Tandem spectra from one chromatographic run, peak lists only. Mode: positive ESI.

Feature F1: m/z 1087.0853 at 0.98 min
120.081 6
166.085 16
167.087 4
188.070 5
396.134 7
643.199 7
820.782 7
922.013 100
922.166 8
923.015 24

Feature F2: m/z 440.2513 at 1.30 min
78.085 8
85.077 11
112.998 8
116.989 9
118.092 8
123.093 11
130.051 26
131.052 8
134.039 9
134.075 8
137.072 15
147.077 31
148.074 9
150.090 8
155.082 17
169.135 17
197.133 12
199.076 8
201.133 12
204.105 9
205.095 9
206.067 8
213.120 12
227.101 31
230.114 13
231.124 8
241.140 9
244.128 100
245.131 22
256.173 9
280.128 8
301.041 8
329.115 9
331.206 9
342.153 9
342.208 8

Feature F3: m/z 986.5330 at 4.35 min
87.043 10
130.084 10
211.140 10
218.091 10
229.152 13
230.116 10
252.138 10
263.138 13
278.166 13
287.146 11
315.179 10
337.227 17
337.743 10
365.219 22
383.231 15
385.711 10
399.204 16
464.215 11
479.958 11
480.281 100
481.286 36
483.204 10
483.273 10
517.166 10
547.722 12
608.298 17
609.348 22
674.336 11
711.183 10
724.398 23
782.304 10
790.413 13
871.456 11
930.445 11
944.469 11
986.531 93

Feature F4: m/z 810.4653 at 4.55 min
167.115 8
197.126 7
205.089 6
216.144 6
220.278 7
230.111 9
232.190 7
244.132 6
263.141 10
277.143 6
296.197 6
302.153 6
315.201 6
360.193 100
360.244 13
361.199 25
362.192 6
387.200 7
449.204 8
458.226 7
459.254 17
460.262 6
467.270 7
522.733 6
549.590 6
576.289 7
583.359 8
609.084 6
643.184 6
650.399 6
734.373 6
750.280 6
759.270 6
759.325 7
808.385 7
808.956 6

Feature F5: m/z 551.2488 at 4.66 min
102.056 18
131.004 19
138.058 20
155.074 18
159.080 18
166.086 19
181.098 19
183.152 17
195.110 16
202.105 17
222.117 17
226.015 19
227.103 18
251.135 39
257.150 17
262.061 20
277.091 21
289.015 18
292.232 18
298.157 18
314.207 18
323.103 31
324.107 18
364.202 23
383.687 19
420.159 47
421.152 23
433.110 19
438.161 54
439.171 20
448.216 19
448.692 18
489.966 17
505.247 30
533.241 57
551.251 100

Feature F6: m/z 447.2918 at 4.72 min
102.090 14
124.003 11
132.931 12
146.979 12
147.065 13
165.073 11
165.124 10
176.104 10
183.212 13
201.131 10
205.123 12
209.122 11
211.079 10
214.117 12
215.133 11
226.131 11
230.064 11
238.978 10
245.142 10
247.050 14
257.128 11
262.186 10
266.942 12
267.059 11
282.209 12
284.045 11
295.195 10
297.070 13
311.172 10
323.234 11
324.654 11
327.098 14
329.071 11
340.114 13
442.694 10
447.290 100

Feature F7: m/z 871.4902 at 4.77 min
209.186 12
244.131 13
331.159 12
342.179 17
344.183 100
369.246 12
395.284 13
405.210 15
440.247 12
440.276 12
454.225 13
455.259 20
464.257 12
492.194 12
520.330 14
556.346 12
571.297 13
582.090 12
583.320 30
597.010 12
600.329 12
618.331 12
635.347 13
636.352 12
638.345 16
639.344 12
640.413 14
645.856 15
653.358 33
653.509 18
654.360 18
682.396 15
700.651 14
738.893 12
743.482 12
835.477 13

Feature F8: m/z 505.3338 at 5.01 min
81.078 12
89.059 13
129.093 12
130.066 11
139.979 13
176.083 11
179.113 13
181.093 11
194.122 12
199.176 9
202.119 9
210.078 15
216.989 10
217.950 12
229.163 9
230.065 10
233.166 9
242.912 10
246.882 10
265.198 13
271.178 13
292.065 12
301.154 10
304.330 10
307.992 11
357.015 12
359.253 12
384.950 12
392.042 9
392.152 12
393.981 9
449.239 17
469.231 10
484.122 12
498.162 9
505.335 100

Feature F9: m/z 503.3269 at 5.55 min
121.121 2
131.000 3
148.039 3
149.010 3
159.065 3
160.075 4
161.201 4
169.030 2
172.075 3
173.081 3
180.068 3
183.151 3
213.916 3
222.011 3
224.190 2
241.990 3
242.095 3
242.157 3
244.170 100
244.840 2
245.173 15
246.218 3
260.164 87
260.202 6
261.168 23
262.173 3
262.711 2
284.944 3
291.010 3
301.086 3
306.000 3
341.234 3
342.992 2
390.065 2
399.243 3
419.220 2

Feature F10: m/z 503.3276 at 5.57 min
100.976 6
110.072 5
121.956 6
129.014 6
139.051 8
140.078 6
149.010 6
151.146 7
155.074 5
159.066 6
168.911 6
192.164 8
212.017 6
229.041 6
243.253 6
244.171 100
244.217 6
245.173 23
260.166 84
261.170 33
282.981 6
290.125 5
293.010 6
296.088 6
298.937 5
322.959 6
335.092 6
337.944 7
342.944 5
343.146 7
354.923 6
380.164 8
413.274 6
417.090 6
441.425 5
455.154 6

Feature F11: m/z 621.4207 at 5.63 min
83.050 12
86.094 12
131.002 30
169.007 11
185.152 14
192.145 11
223.054 10
231.121 12
232.165 12
250.975 10
278.143 10
279.195 11
282.136 11
312.974 10
317.063 11
334.740 11
334.834 10
345.163 10
367.991 11
368.961 13
388.038 13
391.739 11
402.199 11
411.901 12
416.895 13
431.144 14
452.943 18
455.960 11
463.260 13
539.991 15
564.098 11
565.171 11
598.367 10
605.179 15
616.948 15
621.417 100

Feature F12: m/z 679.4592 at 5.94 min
115.032 9
129.104 9
157.021 10
158.905 9
179.023 8
210.072 8
242.925 12
275.177 9
283.995 8
298.274 15
335.875 9
341.174 13
356.992 11
389.378 9
393.298 9
434.916 9
437.196 12
455.102 10
458.697 9
463.020 11
491.009 9
496.823 8
498.845 9
542.139 9
549.048 10
549.882 11
551.991 8
578.169 8
589.944 11
614.255 9
636.875 8
643.168 8
658.290 8
677.374 10
677.529 11
679.460 100

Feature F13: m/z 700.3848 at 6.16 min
79.097 3
132.048 3
160.090 3
180.802 3
214.100 4
215.052 3
230.913 3
233.072 4
237.867 4
246.055 3
256.042 3
258.865 4
262.792 4
266.982 3
271.136 3
284.206 3
284.954 4
285.690 3
286.012 4
286.181 100
286.267 4
287.184 21
288.188 5
288.201 5
289.195 3
297.094 4
407.997 3
433.011 3
434.688 4
437.194 19
438.198 7
459.754 4
499.166 3
540.465 4
582.317 3
593.209 3

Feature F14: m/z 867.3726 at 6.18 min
119.084 2
133.108 2
153.063 2
237.754 2
281.768 2
286.184 2
312.963 2
338.299 2
339.162 2
344.986 2
370.176 2
376.899 2
390.988 2
415.212 2
433.334 3
437.194 5
438.196 4
439.201 2
444.780 2
447.699 2
451.391 2
452.976 2
453.091 2
453.169 100
453.299 2
454.172 34
455.172 12
456.163 3
456.191 2
457.169 2
484.161 2
568.365 2
577.883 2
709.907 2
717.959 2
737.031 2

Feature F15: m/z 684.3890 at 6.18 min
115.957 5
121.103 4
133.097 5
154.021 7
165.106 4
180.062 4
187.124 6
202.167 5
206.967 4
216.790 6
260.130 4
263.998 8
270.185 100
270.959 4
271.190 16
297.259 5
300.093 5
321.977 5
323.985 4
333.043 5
369.312 4
398.794 4
427.732 5
437.196 23
438.039 4
438.200 11
439.211 9
442.348 4
450.762 4
481.013 4
486.268 5
546.996 4
559.302 4
571.218 5
574.767 5
591.075 6

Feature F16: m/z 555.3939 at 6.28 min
108.986 2
119.999 2
131.001 2
159.069 6
160.078 3
162.055 2
170.805 2
182.060 2
182.130 2
191.223 2
199.098 2
200.129 2
225.979 2
229.736 2
244.872 2
270.125 2
270.185 31
271.183 3
271.906 2
272.201 65
273.204 14
281.112 2
283.145 2
283.995 2
284.201 100
285.033 2
285.204 33
286.205 4
288.192 5
292.170 4
293.174 3
294.185 4
312.194 2
316.883 2
354.312 2
364.962 2

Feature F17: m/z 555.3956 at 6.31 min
135.007 5
160.073 7
166.979 6
172.992 7
175.103 5
175.867 5
197.056 5
197.858 6
236.942 7
267.996 7
270.100 6
270.186 59
270.959 5
271.058 6
271.188 9
271.916 6
272.201 100
272.236 7
273.201 13
277.305 7
284.200 71
285.207 19
288.196 84
290.929 5
292.157 6
294.181 7
308.932 7
324.011 6
331.004 7
342.219 5
353.124 6
355.193 6
360.242 6
427.137 5
446.157 6
529.335 6

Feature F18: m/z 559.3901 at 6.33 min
129.105 4
136.072 4
150.009 4
159.063 4
162.056 5
166.150 5
167.022 4
172.081 4
172.955 5
183.065 6
243.992 5
270.142 4
270.185 42
271.190 12
272.148 4
272.202 100
272.242 4
273.207 17
279.122 4
284.195 6
288.196 98
288.266 5
289.198 26
289.234 5
290.206 5
291.142 4
291.166 5
291.227 4
292.168 15
294.184 10
295.197 5
314.044 5
317.113 4
360.918 4
375.223 5
539.002 4

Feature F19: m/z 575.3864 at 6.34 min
50.076 11
129.105 11
134.018 12
143.096 10
167.020 8
171.060 11
201.131 11
228.139 11
253.162 8
254.788 10
272.201 10
273.209 10
285.146 11
286.184 9
288.197 100
288.236 11
289.203 23
290.202 11
292.165 15
294.186 20
302.308 11
303.242 11
305.903 10
306.234 10
306.937 12
312.921 10
352.978 10
357.102 14
357.155 10
362.258 11
362.952 10
393.895 9
426.028 9
427.992 10
442.210 11
539.205 10

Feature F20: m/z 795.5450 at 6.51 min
117.101 10
123.115 10
146.127 10
169.014 12
175.138 11
199.140 10
251.092 10
267.105 10
270.805 10
334.976 9
355.174 11
379.962 8
389.005 10
400.905 9
421.106 9
424.884 8
425.204 9
439.226 14
463.770 9
491.089 8
518.044 11
525.974 9
551.259 8
554.152 9
561.029 13
568.242 11
570.068 9
572.891 9
656.741 10
659.439 13
701.000 9
703.075 8
738.327 8
765.747 8
774.601 9
795.545 100

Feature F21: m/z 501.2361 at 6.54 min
107.044 10
110.076 12
131.004 11
145.879 9
159.118 11
162.055 9
201.774 9
209.168 9
216.067 9
218.111 9
223.104 9
223.141 11
229.146 9
261.080 9
263.168 9
275.199 13
295.362 9
301.147 10
301.185 13
309.686 9
317.142 36
318.154 17
323.183 9
335.152 100
336.154 46
336.359 12
351.131 9
353.165 75
354.172 23
385.191 12
399.309 9
406.315 10
409.190 53
409.240 16
410.190 15
415.235 10

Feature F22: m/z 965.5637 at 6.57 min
120.081 8
191.019 10
227.170 7
237.058 6
276.970 8
278.288 8
323.159 8
324.167 7
336.148 6
353.160 6
375.110 5
383.107 6
409.013 8
409.189 100
409.250 8
410.194 16
411.193 8
413.188 6
472.993 5
484.112 6
548.983 6
595.338 11
613.018 5
641.284 6
687.379 16
688.470 6
690.433 7
710.960 5
753.085 5
780.126 6
799.259 7
827.629 8
834.305 5
878.367 6
880.106 5
927.040 5

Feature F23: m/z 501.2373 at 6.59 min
97.066 9
107.969 11
143.994 9
160.035 14
163.189 10
192.078 13
268.761 12
300.227 10
305.079 10
317.146 16
318.141 22
319.098 10
321.193 16
322.884 9
323.155 12
323.223 14
329.176 10
333.130 12
335.151 100
335.653 14
336.156 35
349.175 10
353.164 79
354.162 11
356.261 9
357.162 14
358.148 10
375.022 10
382.940 12
384.221 17
394.080 15
409.188 53
410.195 14
426.980 11
443.059 9
499.276 11

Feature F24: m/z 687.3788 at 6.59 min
105.963 10
152.108 21
164.930 12
208.135 10
227.101 12
232.095 12
281.271 14
293.208 17
298.218 16
313.213 12
317.137 22
323.148 11
323.195 10
324.021 16
328.707 12
335.156 18
335.171 11
336.156 15
350.178 10
353.120 13
356.099 11
391.235 11
392.747 12
409.138 12
409.190 100
410.192 43
418.040 11
431.127 11
458.272 11
478.574 16
531.170 11
540.276 10
543.232 11
564.051 12
593.102 11
595.323 11

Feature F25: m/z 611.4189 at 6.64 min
132.089 14
139.870 9
149.013 10
168.981 13
207.997 14
248.919 9
276.960 10
278.992 12
289.123 10
296.189 10
298.217 70
299.221 40
300.234 21
301.175 17
305.041 11
312.920 10
313.229 14
314.213 100
315.226 21
321.207 11
325.098 15
327.954 11
330.089 16
331.094 10
336.947 11
341.237 11
353.160 12
372.286 12
397.183 10
452.134 11
465.140 12
476.319 12
483.959 11
495.990 12
557.150 11
609.406 11

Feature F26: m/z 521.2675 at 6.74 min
120.076 17
124.116 14
149.012 12
178.122 15
205.092 13
206.084 14
224.082 16
225.131 12
233.105 12
242.287 10
248.089 17
255.842 10
258.926 11
261.163 18
285.118 10
291.189 10
305.072 13
320.199 11
323.105 13
332.143 12
338.057 11
351.141 100
352.137 13
353.123 14
357.221 11
379.166 26
380.175 24
408.844 15
418.385 12
429.147 12
464.231 16
479.095 10
503.281 16
504.250 11
506.972 12
519.283 14

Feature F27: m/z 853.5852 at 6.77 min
132.989 12
151.009 14
175.848 8
239.141 9
285.115 14
310.153 11
339.261 12
350.264 8
351.262 15
352.918 11
379.134 10
389.221 9
421.343 13
426.287 16
428.210 15
477.132 16
498.336 12
524.293 10
525.231 10
580.199 19
590.974 10
595.681 17
596.176 8
616.144 8
628.697 10
675.070 15
686.944 13
699.080 12
711.439 14
746.935 8
758.914 8
808.001 11
809.013 13
849.314 11
851.564 12
853.586 100

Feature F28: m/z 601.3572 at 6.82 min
104.062 12
106.075 11
123.117 14
149.017 13
171.015 13
211.126 21
221.037 11
227.074 18
244.125 11
255.016 12
270.191 16
286.776 11
313.234 14
314.206 9
340.918 15
350.159 14
350.981 12
351.142 13
353.964 11
357.190 16
358.199 13
360.955 11
368.273 12
370.042 12
371.163 15
371.274 12
390.331 12
412.022 10
455.298 11
458.320 19
509.904 13
525.198 10
533.316 12
547.187 10
585.270 12
601.354 100

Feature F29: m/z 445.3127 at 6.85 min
110.072 10
120.079 7
130.997 15
135.120 7
150.133 6
154.938 11
183.113 10
188.920 8
189.079 6
195.029 8
197.028 9
216.974 9
223.060 7
234.117 8
235.045 13
236.838 7
247.022 10
255.051 9
261.125 7
271.119 6
280.995 14
286.995 8
305.006 12
312.197 6
329.064 10
329.165 7
331.148 12
343.220 12
345.193 8
354.896 12
376.919 10
391.184 9
406.248 10
445.311 100

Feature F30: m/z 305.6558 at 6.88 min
97.105 29
105.032 23
114.977 31
128.054 30
132.078 32
136.936 58
139.073 21
149.074 21
162.063 20
164.930 20
171.016 20
172.953 27
175.064 100
176.072 23
178.043 29
179.055 25
182.114 20
188.066 21
189.076 34
192.961 30
202.080 30
210.973 22
215.140 26
227.066 25
228.981 21
250.226 23
250.846 20
256.297 20
259.026 22
275.135 25
278.117 25
284.039 25
286.189 50
287.192 25
303.111 20
303.219 21

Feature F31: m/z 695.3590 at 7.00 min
82.947 9
111.071 8
140.068 9
145.102 11
175.095 12
183.126 8
233.130 9
239.240 17
251.113 11
295.229 11
295.311 11
312.042 10
314.276 9
339.187 9
340.199 8
391.121 10
395.157 9
409.211 10
411.181 8
430.689 8
467.200 10
504.978 8
525.231 100
526.234 33
526.297 11
527.235 14
538.248 9
551.492 14
552.506 16
560.269 9
561.287 10
577.519 11
579.173 10
689.348 13
690.347 8
695.360 27

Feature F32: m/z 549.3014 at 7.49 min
104.993 24
119.010 6
126.060 6
147.087 4
149.024 5
209.040 4
233.113 19
235.116 5
235.137 4
251.126 5
263.004 6
275.121 9
284.961 5
287.194 6
299.140 4
348.770 5
350.126 4
353.378 4
360.378 6
361.152 4
378.928 5
379.118 5
379.171 100
379.223 9
380.177 17
381.192 6
382.176 4
402.311 4
405.363 5
407.194 4
473.020 5
492.291 4
502.970 4
509.025 4
534.566 4
547.344 4

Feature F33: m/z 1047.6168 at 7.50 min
129.057 13
245.036 10
329.129 13
361.427 9
398.222 11
409.170 13
409.983 11
449.139 10
484.380 10
527.326 25
539.286 12
539.321 37
539.375 12
540.306 11
541.330 11
543.285 100
544.293 17
544.461 9
545.394 15
546.325 11
549.300 21
549.345 13
552.796 12
561.298 60
562.294 25
562.362 9
563.315 15
565.171 12
575.186 10
689.359 11
902.631 9
927.998 9
932.959 9
1012.532 9
1045.654 9
1047.622 15

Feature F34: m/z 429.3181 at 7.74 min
85.066 6
87.086 8
98.989 8
112.994 6
135.004 6
135.113 7
157.089 6
163.145 7
173.104 8
175.050 6
183.172 5
189.090 7
194.178 6
195.127 8
196.100 8
201.255 7
206.187 8
210.027 7
242.284 9
244.101 8
268.270 9
301.134 8
315.222 7
323.020 6
324.315 13
327.138 6
329.216 5
340.232 5
362.399 7
365.452 6
367.138 6
407.234 5
410.112 6
416.489 7
425.294 10
429.319 100

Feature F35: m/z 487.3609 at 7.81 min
130.997 6
134.096 11
158.990 10
200.154 6
202.114 8
215.072 5
217.015 6
217.094 9
256.255 10
257.201 6
259.028 8
268.149 10
278.183 13
291.125 9
292.126 4
306.021 7
311.200 4
312.179 11
319.045 7
328.765 6
329.200 15
333.203 6
339.983 4
351.239 9
407.174 5
415.183 7
427.202 6
431.098 8
431.247 6
462.691 7
485.255 6
487.360 100

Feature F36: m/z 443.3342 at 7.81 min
50.042 28
98.983 9
111.046 8
129.100 12
135.113 9
149.132 9
165.096 10
174.055 11
176.024 9
181.007 8
181.117 8
183.175 8
193.105 9
195.104 8
215.113 7
227.129 12
270.190 9
271.182 7
282.196 10
283.111 7
283.272 6
284.280 9
311.274 7
312.323 7
318.878 7
324.046 10
329.187 7
340.162 6
340.323 16
341.329 14
347.168 11
368.220 11
385.477 13
406.023 7
443.332 100

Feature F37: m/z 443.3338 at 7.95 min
125.035 11
145.045 5
153.039 6
154.985 7
163.069 6
175.037 7
177.087 7
178.024 8
182.116 5
193.135 9
226.138 8
232.004 5
234.196 5
253.184 5
261.167 6
270.180 3
285.978 7
304.798 5
325.317 5
330.057 4
360.196 5
373.887 6
377.838 7
396.178 5
435.414 5
436.289 5
437.257 3
440.406 6
441.375 10
443.338 100

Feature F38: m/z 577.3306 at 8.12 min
104.995 27
105.009 20
137.133 15
157.083 11
176.069 10
208.867 11
215.154 12
225.095 11
233.109 16
233.153 11
242.280 12
243.136 12
243.287 13
250.178 13
258.050 11
261.192 13
277.172 11
298.023 12
301.127 15
334.168 10
339.202 11
368.021 11
371.167 12
376.143 12
379.169 100
379.245 10
380.173 44
407.200 83
408.205 11
413.265 13
419.052 10
515.323 23
527.351 10
575.368 11
575.414 13
577.330 27

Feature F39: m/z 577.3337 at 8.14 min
104.993 13
150.021 16
176.999 9
190.240 7
192.213 7
193.143 8
215.058 6
215.098 7
233.112 18
234.113 10
235.125 7
261.145 19
281.165 8
288.191 6
332.307 7
359.246 7
361.155 7
365.908 8
374.210 7
377.231 7
378.367 6
378.704 9
379.169 100
379.257 7
380.173 17
382.190 7
389.303 8
407.074 8
407.202 52
409.201 8
466.299 7
480.080 8
534.217 7
575.355 9
575.413 18
577.332 16

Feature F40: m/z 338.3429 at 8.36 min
91.055 10
108.079 7
109.090 5
109.104 10
111.102 9
111.993 6
145.954 6
150.091 8
174.953 7
177.079 7
178.115 4
194.084 7
195.081 8
195.174 7
197.103 9
224.095 13
224.128 100
225.130 13
226.128 5
236.936 6
296.293 5
336.250 14

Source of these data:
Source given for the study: Homo sapiens
MS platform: maXis
Preparation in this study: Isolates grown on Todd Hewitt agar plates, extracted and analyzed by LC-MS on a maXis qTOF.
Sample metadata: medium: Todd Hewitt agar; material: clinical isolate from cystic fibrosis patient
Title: CF Strains Todd Hewitt Agar
Keywords: Cystic fibrosis, bacterial isolates
Repository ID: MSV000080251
